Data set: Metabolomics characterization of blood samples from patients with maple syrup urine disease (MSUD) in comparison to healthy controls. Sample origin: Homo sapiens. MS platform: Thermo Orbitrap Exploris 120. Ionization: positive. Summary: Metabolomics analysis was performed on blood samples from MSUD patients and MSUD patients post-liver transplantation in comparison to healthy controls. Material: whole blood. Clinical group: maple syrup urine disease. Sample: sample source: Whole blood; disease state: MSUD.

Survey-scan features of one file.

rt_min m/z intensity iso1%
0.80 693.0730 4.2e5 -
0.80 155.0815 2.6e5 -
0.80 163.0423 1.7e5 -
0.80 114.0301 1.6e5 -
0.80 208.0638 9.3e5 -
0.80 260.1242 5.5e5 -
0.80 386.0265 3.3e5 -
0.80 113.0348 2.8e5 -
0.80 331.1360 1.4e5 -
0.80 91.0575 1.2e5 -
0.81 711.1287 1.5e6 26
0.81 190.1074 1.4e6 6
0.81 206.6536 1.2e6 13
0.81 136.0624 7.2e5 -
0.81 243.5598 6.0e5 -
0.81 136.0604 5.7e5 -
0.81 104.0708 5.0e5 -
0.81 217.1295 3.7e5 -
0.81 209.0557 3.2e5 -
0.81 282.0919 2.6e5 -
0.81 481.1443 2.3e5 -
0.81 362.1561 1.8e5 -
0.81 394.1124 1.1e5 -
0.81 124.0395 1.1e5 -
0.81 744.0831 1.3e6 27
0.81 245.0769 1.1e6 -
0.81 77.3469 7.7e5 -
0.81 189.0870 7.3e5 -
0.81 243.0638 7.3e5 16
0.81 97.0277 7.3e5 -
0.81 144.1019 6.1e5 -
0.81 87.0180 5.8e5 -
0.81 158.0812 5.4e5 -
0.81 452.1333 4.0e5 27
0.81 172.1332 3.7e5 -
0.81 269.1245 3.2e5 -
0.81 239.0202 2.5e5 -
0.81 202.1438 2.5e5 -
0.81 217.1546 2.2e5 -
0.81 270.0737 2.1e5 -
0.81 146.0924 2.0e5 -
0.81 97.0290 2.0e5 -
0.81 269.1609 2.0e5 -
0.81 289.1145 1.8e5 -
0.81 160.0427 1.7e5 -
0.81 381.0899 1.7e5 -
0.81 260.0970 1.7e5 -
0.81 487.1499 1.5e5 -
0.81 172.0604 1.4e5 -
0.81 375.1985 1.4e5 -
0.81 173.0920 1.4e5 -
0.81 77.4583 1.4e5 -
0.81 609.0847 1.2e5 -
0.81 87.0171 1.2e5 -
0.82 484.2767 9.3e5 28
0.82 223.6340 8.5e5 20
0.82 268.0857 5.7e5 -
0.82 478.1337 3.1e5 -
0.82 158.1175 3.0e5 -
0.82 535.1643 2.5e5 -
0.82 727.1241 2.5e5 -
0.82 219.1339 2.1e5 -
0.82 115.0504 2.0e5 -
0.82 700.1089 2.0e5 -
0.82 139.0502 2.0e5 -
0.82 377.0144 2.0e5 -
0.82 178.0863 1.9e5 -
0.82 131.9037 1.8e5 -
0.82 76.0393 1.8e5 -
0.82 496.1444 1.6e5 -
0.82 461.9876 1.6e5 -
0.82 532.0939 1.5e5 -
0.82 194.0481 1.5e5 -
0.82 79.1240 1.5e5 -
0.82 829.2827 1.5e5 -
0.82 332.0912 1.5e5 -
0.82 300.0842 1.5e5 -
0.82 776.0840 1.4e5 -
0.82 230.1135 1.3e5 -
0.82 446.2612 1.2e5 -
0.82 751.0211 1.1e5 -
0.82 350.0516 1.2e6 -
0.82 77.4562 9.9e5 -
0.82 84.0809 7.8e5 -
0.82 86.0966 3.4e5 -
0.82 229.6341 3.2e5 -
0.82 170.0326 2.9e5 -
0.82 87.2640 2.8e5 -
0.82 365.0620 2.6e5 -
0.82 103.5206 2.3e5 -
0.82 267.0777 2.2e5 -
0.82 615.0136 2.1e5 -
0.82 555.0298 2.1e5 -
0.82 188.1030 1.9e5 -
0.82 77.5677 1.9e5 -
0.82 234.0702 1.7e5 -
0.82 84.0445 1.7e5 -
0.82 753.0211 1.6e5 -
0.82 188.0229 1.3e5 -
0.82 269.1382 1.1e5 -
